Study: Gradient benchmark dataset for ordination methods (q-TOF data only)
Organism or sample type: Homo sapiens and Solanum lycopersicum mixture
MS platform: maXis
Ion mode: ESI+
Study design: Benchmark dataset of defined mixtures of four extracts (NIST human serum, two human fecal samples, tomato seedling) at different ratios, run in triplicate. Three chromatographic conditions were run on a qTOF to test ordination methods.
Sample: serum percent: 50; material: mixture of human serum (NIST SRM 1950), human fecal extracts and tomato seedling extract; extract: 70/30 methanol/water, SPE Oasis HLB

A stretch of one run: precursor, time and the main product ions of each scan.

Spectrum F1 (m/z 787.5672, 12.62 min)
strong (>30%): 184.0747 524.5057
medium (5-30%): 525.5118 413.2654 185.0797
weak (<5%): 506.4721 312.2949 784.6082 329.0119

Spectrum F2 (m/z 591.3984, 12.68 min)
strong (>30%): 206.0636 470.3487 307.0730 204.0508
medium (5-30%): 471.3484 142.9370 308.0780 207.0672 573.3582 184.0742 279.2321 218.0652 348.2529 171.1066

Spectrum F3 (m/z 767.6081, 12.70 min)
strong (>30%): 357.2769 358.2833
medium (5-30%): 184.0741 339.2706 247.1708 261.1887 135.1154 355.2574 221.1555
weak (<5%): 215.1810 375.2885 275.2002 321.2578 161.1435 174.9893 147.1153 243.2126 133.1015

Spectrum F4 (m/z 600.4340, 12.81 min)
strong (>30%): 221.1548 165.0918 203.1414
medium (5-30%): 340.2415 181.1204 159.1199 207.1381 325.2170 145.0978 171.1171 135.1171 185.1300 208.1404 247.1672 440.2904 161.1326 183.1204 234.1670

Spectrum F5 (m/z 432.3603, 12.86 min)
strong (>30%): 120.0807
medium (5-30%): 166.0882 151.0780 123.0767 167.0797 131.0505
weak (<5%): 149.0581 201.9605 414.3489 291.1455

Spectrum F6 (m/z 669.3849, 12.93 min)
strong (>30%): 306.2803
medium (5-30%): 286.0240 307.2812 318.0495 622.0355 669.3752 320.0460 496.4694 95.0864 364.0906
weak (<5%): 306.2271 622.9804 135.1188 288.0271 366.0962 319.0580 346.0843 287.0317

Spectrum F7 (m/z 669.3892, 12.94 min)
strong (>30%): 306.2799
medium (5-30%): 307.2823 286.0280 318.0535 364.0970 320.0530
weak (<5%): 496.4637 346.0801 319.0610 622.0289 288.0309 366.0933 346.0562 365.0963 287.0308 163.1456 497.4807 632.1794

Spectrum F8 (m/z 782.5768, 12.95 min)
strong (>30%): 184.0745 464.2842
medium (5-30%): 465.2844 339.2686 185.0765 208.0645 126.0210 356.1861 321.2520 466.2750
weak (<5%): 316.1577 173.1350 340.2861 357.2855 328.1580 215.1818 161.1378 283.2679

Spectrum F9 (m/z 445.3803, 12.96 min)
strong (>30%): 165.0922
medium (5-30%): 164.0851 428.3615 205.1245 177.0924 191.1069 166.0941 149.0975 429.3680 203.1064 163.1130
weak (<5%): 231.1398 137.0970 189.0919 187.1127 136.0876 217.1228 201.1298

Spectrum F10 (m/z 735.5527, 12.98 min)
strong (>30%): 592.4322 610.4483 717.5205 611.4479 593.4427
medium (5-30%): 184.0752 718.5285 719.5179 611.3859 610.3311 612.4460 134.9811
weak (<5%): 594.4306 165.0885 733.5112 717.4093 598.4961 217.1256

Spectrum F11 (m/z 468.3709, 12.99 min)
strong (>30%): 186.0647 305.2831
medium (5-30%): 306.2841 166.0987 83.0867 204.0809 187.0616

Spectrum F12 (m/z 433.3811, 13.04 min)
strong (>30%): 151.0774 165.0909 191.1080 166.0951
medium (5-30%): 152.0784 192.1106 205.1251 173.0965 109.1010 177.0900 189.0883 123.0797 163.1071 189.1576 137.0983
weak (<5%): 176.0927 193.1160 122.0719

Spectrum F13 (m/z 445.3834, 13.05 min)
strong (>30%): 165.0921
medium (5-30%): 205.1228 164.0839 428.3651 166.0977 191.1074 203.1092 149.0961 177.0914 189.0911 429.3717
weak (<5%): 175.1151 231.1403 163.1122 137.0973 219.1400 179.1075 189.1287

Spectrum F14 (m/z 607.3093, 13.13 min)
strong (>30%): 547.2717 548.2749
medium (5-30%): 461.2332 547.2054 460.2184 505.2228 575.2635 579.2936 578.2479 341.2388 506.2281 605.4725 462.2463 184.8921
weak (<5%): 549.2713 515.2356 374.2215 459.2172

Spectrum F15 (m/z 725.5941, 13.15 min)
strong (>30%): 184.0726 597.4905 723.5004 363.2861 598.4808 367.3212 263.2354 686.5290
medium (5-30%): 685.5249 364.2980 665.5392 381.3015 148.9915 666.5364 203.1401 467.3339 115.0824

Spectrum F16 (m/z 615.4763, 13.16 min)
strong (>30%): 329.2466 337.2441 613.4371
medium (5-30%): 330.2411 335.2181 181.0864 599.4642 558.0118 613.3864 339.2496 559.4283 371.1643 199.0189 204.0136 371.2809 317.1900

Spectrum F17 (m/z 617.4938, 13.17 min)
strong (>30%): 540.0051 615.4615 477.9886 455.9847 558.0161
medium (5-30%): 475.9919 413.9731 393.9752 415.9699 287.9477 337.2404 331.9553 411.9830 457.9786 351.9599 339.2454 477.9368 329.9651

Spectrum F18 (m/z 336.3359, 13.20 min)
strong (>30%): 280.2646 154.1248 168.1415 98.0625
medium (5-30%): 112.0760 212.2400 281.2630 81.0726 107.0912 109.1001 196.1753 140.1060 95.0848 221.2250 123.1039 152.1126 105.0692 224.1924

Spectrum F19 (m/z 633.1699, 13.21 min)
strong (>30%): 301.0625 287.0052 357.0672 223.0664 356.0698 355.0704 225.0483 358.0695 299.0635 285.0033
medium (5-30%): 227.0464 631.4398 286.0070 300.0638 181.0873 123.0438 359.0269 361.0302

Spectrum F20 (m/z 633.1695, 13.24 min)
strong (>30%): 357.0695 301.0594 358.0689 299.0618 287.0060 223.0652 300.0626 355.0681 227.0419 225.0548
medium (5-30%): 286.0067 361.0308 224.0670 285.0115 360.0255 356.0701 359.0634 359.0321

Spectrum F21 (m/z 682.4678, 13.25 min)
strong (>30%): 203.1810 189.1648 405.3488 527.3865 201.1663 109.1017 215.1809 138.0562 423.3617 187.1474 123.1177
medium (5-30%): 227.1814 217.1954 406.3557 329.2866 161.1345 213.1667 133.1025

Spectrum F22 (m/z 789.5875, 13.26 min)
strong (>30%): 415.2812 397.2708 184.0736 398.2732 357.2785
medium (5-30%): 358.2805 416.2892 359.2850 433.2952 201.1627 185.0762

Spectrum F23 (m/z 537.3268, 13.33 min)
strong (>30%): 535.2692 256.2603 284.2828 109.1045 181.0831 274.2724 282.2705 137.0473 125.0615

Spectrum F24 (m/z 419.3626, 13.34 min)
strong (>30%): 177.0916 137.0597
medium (5-30%): 175.0798 178.0958 163.0770 150.0697 138.0688 151.0737 149.0607 191.1077 192.1123
weak (<5%): 131.0856 149.0940 109.0995 159.0822 176.0873 95.0827 164.0812

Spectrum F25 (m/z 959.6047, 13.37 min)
strong (>30%): 681.3485 682.3394 177.0903 682.3912

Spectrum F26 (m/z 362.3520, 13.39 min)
strong (>30%): 95.0841 109.1012 123.0831 154.1209 168.1346 166.1248 110.0626 91.0537 196.1738 210.1866 182.1555 96.0885 81.0763 136.1183 117.0717 123.1212
medium (5-30%): 157.9989 289.2484

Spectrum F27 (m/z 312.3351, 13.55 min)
strong (>30%): 102.0910 198.0175 220.8809 110.1036 95.0878

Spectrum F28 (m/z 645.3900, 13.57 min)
strong (>30%): 282.2784
medium (5-30%): 283.2815 286.0250 318.0522 287.0266 288.0261 264.2738 320.0485 364.0914
weak (<5%): 236.9458 337.0509 265.1357 346.0729 355.2651

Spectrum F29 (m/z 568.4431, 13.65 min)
strong (>30%): 145.1020 209.1336 119.0861 157.1024 159.1176 185.1346 173.1350 158.1084 211.1500 133.1006 197.1352 171.1182 169.1012 131.0852 147.1164 195.1183 143.0871 105.0709

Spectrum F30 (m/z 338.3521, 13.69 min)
strong (>30%): 135.1171 95.0857 107.0868 149.1339 100.0763 114.0924 111.0825 128.1073 97.1011 121.1019 109.1018 125.0962 139.1130 97.0644 303.3060 321.3143 296.3334 111.1166

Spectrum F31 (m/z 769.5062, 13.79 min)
strong (>30%): 491.2577 184.0741 519.2918 492.2640
medium (5-30%): 95.0882 307.2291 195.0071 335.2685 597.4816 313.2722 767.5624 607.4344 163.1022 520.2915 185.0411 243.0851 451.2051 233.1734

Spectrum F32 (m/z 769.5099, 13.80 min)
strong (>30%): 491.2635 519.2915 184.0732
medium (5-30%): 492.2586 520.3030 493.2649 342.2804 597.4810 195.0070
weak (<5%): 491.1936 497.3248 335.2589 83.0413 183.0658 215.1809 108.0859 309.2379 169.0330

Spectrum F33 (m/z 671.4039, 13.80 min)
strong (>30%): 308.2956
medium (5-30%): 286.0276 309.2969 318.0508 364.0930 288.0289 184.0749 346.0835 320.0495
weak (<5%): 366.0962 347.0926 348.0799 287.0279 365.1007 358.2694 309.2522 310.3063 357.2844

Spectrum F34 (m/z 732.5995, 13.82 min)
strong (>30%): 414.3003 339.2682 415.3081 184.0731
medium (5-30%): 321.2566 215.1798 229.1615 619.4744 304.1912 340.2693 175.1480 147.1153 189.1271 211.1494 322.2596 187.1510 243.1775 135.1171

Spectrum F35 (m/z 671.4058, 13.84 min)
strong (>30%): 308.2962
medium (5-30%): 286.0289 318.0535 309.2988 288.0221 346.0876 364.0950 184.0742
weak (<5%): 320.0484 348.0769 287.0323 289.0332 407.1363 347.0844 355.2642 366.0952 289.2167 310.3030

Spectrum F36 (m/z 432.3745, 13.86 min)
strong (>30%): 191.1076
medium (5-30%): 164.0822 151.0775 189.0922 152.0832 192.1113 165.0863 189.1259
weak (<5%): 217.1265 173.1002 135.0830 138.0693 160.1233 193.1155 295.2935 150.0622 177.1310 205.1324

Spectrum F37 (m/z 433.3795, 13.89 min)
strong (>30%): 191.1078 151.0766
medium (5-30%): 164.0845 192.1114 189.0926 152.0813 205.1230 135.0823 177.0927
weak (<5%): 190.0991 203.1057 173.0970 163.0785 295.2976 165.0890 123.0821 296.3025 189.1304

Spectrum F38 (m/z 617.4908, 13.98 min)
strong (>30%): 540.0042 477.9870 339.2516 558.0162 455.9868 331.9576 415.9704
medium (5-30%): 475.9927 393.9792 413.9767 337.2372 329.9594 287.9512 289.9477 351.9590 331.9287 494.0177 335.2227

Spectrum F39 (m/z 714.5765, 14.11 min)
strong (>30%): 262.2538
medium (5-30%): 516.4769 250.2536 264.2668 280.2646 263.2566 184.0748 534.4896 272.2621
weak (<5%): 696.5361 442.3203 273.2679 121.1007 93.0710 135.1159 251.2561 233.2349 535.4930

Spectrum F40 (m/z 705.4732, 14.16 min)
strong (>30%): 184.0756
medium (5-30%): 185.0759 593.4548 134.9853 597.4872 571.4727
weak (<5%): 189.1597 261.2215 125.0058 575.4942 451.2191 577.5051 309.2978 409.2477 308.2968 594.4475 262.2522 453.2254

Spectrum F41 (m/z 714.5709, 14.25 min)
strong (>30%): 262.2531
medium (5-30%): 263.2564 280.2628 516.4758 250.2526 534.4869 233.2254
weak (<5%): 272.2569 184.0737 245.2267 518.4832 517.4783 119.0869 535.4882 264.2626 121.1017 504.4779 254.2459

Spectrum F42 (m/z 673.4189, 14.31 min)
strong (>30%): 308.2962
medium (5-30%): 309.3011 184.0758 334.0850 316.0745 641.3649 642.3813 309.2488
weak (<5%): 208.0669 318.0585 644.3680 288.0420 260.0526 79.0567 245.2272 291.1596 335.0867 285.0291

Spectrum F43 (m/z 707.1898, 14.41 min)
strong (>30%): 593.4526 134.9832 597.4829 594.4504 184.0746 705.4443 95.0874 571.4716
medium (5-30%): 598.5023 357.0653 575.5019 319.2636 286.0068 571.5086 335.2685 149.1379 284.8163 301.0574

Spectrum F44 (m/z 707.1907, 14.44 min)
strong (>30%): 357.0701 299.0657 223.0657 356.0692 355.0714 593.4548 134.9818 301.0622 285.0097 184.0742 359.0326 361.0280 360.0281 597.4880 358.0670 167.0558 300.0654 225.0607

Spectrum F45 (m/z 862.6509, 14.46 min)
strong (>30%): 264.2687 520.5114
medium (5-30%): 265.2719 282.2783 252.2669 521.5124 502.5007
weak (<5%): 256.2655 844.6144 283.2833 266.2798 503.5013 247.2410 490.5012 846.6168 845.6193 253.2746 682.5677

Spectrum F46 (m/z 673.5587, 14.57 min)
strong (>30%): 355.2632 309.2587 337.2535
medium (5-30%): 356.2651 245.1544 310.2590 227.1446 215.1815 319.2436 338.2558 373.2759 145.1040 357.2725 149.1340 247.2428
weak (<5%): 265.2516 246.1597 135.1160

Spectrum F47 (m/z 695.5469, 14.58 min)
strong (>30%): 571.4686 323.2608 572.4762 261.2176 693.5251 395.2545 137.1319 147.1215 243.2143 323.1558 553.5425
medium (5-30%): 552.5432 313.2763 524.4938 81.0356 326.2946

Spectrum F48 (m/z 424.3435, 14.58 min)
strong (>30%): 165.0923
medium (5-30%): 203.1088 205.1196 166.0967 105.0706 191.1121 231.1370 137.0943 203.1405 225.1216 164.0867 176.0820 177.0879 190.1008 133.1036 285.2393
weak (<5%): 81.0714 124.0455

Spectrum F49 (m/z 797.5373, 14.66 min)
strong (>30%): 519.2904 184.0741
medium (5-30%): 795.6017 538.5154 243.0830 233.1735 520.2886 658.5140 190.8998 629.4691 128.0484 395.1836

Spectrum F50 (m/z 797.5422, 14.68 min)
strong (>30%): 519.2943
medium (5-30%): 520.2966 184.0741 335.2576 521.3043 497.3104
weak (<5%): 480.2759 538.5185 401.2682 261.2095 123.1159 135.1193 326.3055 185.0417 175.1487 629.4725 85.0277 95.0913

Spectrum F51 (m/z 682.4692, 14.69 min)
strong (>30%): 571.4705 572.4750 401.2676
medium (5-30%): 201.1640 405.3458 203.1815 95.0842 623.4949 173.1334 311.2563 261.2278 121.1028 161.1337 403.2773 189.1608 169.0264 527.3871 237.2272

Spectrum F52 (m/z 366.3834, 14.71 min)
strong (>30%): 284.2953
medium (5-30%): 366.3783 285.2997
weak (<5%): 117.0618 102.0914

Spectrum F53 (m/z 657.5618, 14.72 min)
strong (>30%): 357.2794 401.2679
medium (5-30%): 358.2857 375.2538 402.2656 215.1801 201.1648 261.1868 135.1175 175.1477 247.2430 247.1683 249.1847 283.2561 177.1626 149.1340 161.1342 125.0193

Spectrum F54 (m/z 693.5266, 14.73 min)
strong (>30%): 321.2418 509.5115 435.2885 190.9014 301.2467 184.0746 242.2484 395.2635

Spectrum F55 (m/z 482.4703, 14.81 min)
strong (>30%): 264.2698 208.2044 236.2390
medium (5-30%): 282.2826 265.2715 252.2608 295.1585 283.2841 283.2613 252.2307 156.1408 226.2162

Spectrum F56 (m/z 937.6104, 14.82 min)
strong (>30%): 659.3599 657.5082 681.3475 775.5404 597.4816

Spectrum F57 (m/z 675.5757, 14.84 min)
strong (>30%): 357.2787
medium (5-30%): 175.1491 358.2861 184.0743 261.1847 161.1335 339.2724 215.1792 283.2568 221.1487 135.1179 673.5021 342.1860 183.1372 95.0493 275.2049 309.1724
weak (<5%): 389.2538

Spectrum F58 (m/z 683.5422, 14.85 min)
strong (>30%): 401.2633 571.4711 572.4680
medium (5-30%): 403.2776 311.2574 261.2209 402.2726 169.0254 237.2204 149.1357 135.1217 335.2567 575.5022 207.1371 121.1025 107.0879 573.4596 131.0853

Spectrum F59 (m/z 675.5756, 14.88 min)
strong (>30%): 357.2779 358.2814
medium (5-30%): 221.1557 265.2551 261.1886 339.2695 149.1291 247.1681 283.2637 215.1794 161.1344 247.2420 175.1488 193.1229 147.1181 275.2042 359.2800
weak (<5%): 201.1616

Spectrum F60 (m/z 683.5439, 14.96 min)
strong (>30%): 401.2652
medium (5-30%): 402.2703 571.4705 403.2775
weak (<5%): 125.0225 311.2529 243.2102 261.2244 581.4875 572.4766 109.1021 131.0859 237.2171 575.4995 147.1160 107.0862 169.0284 177.1652
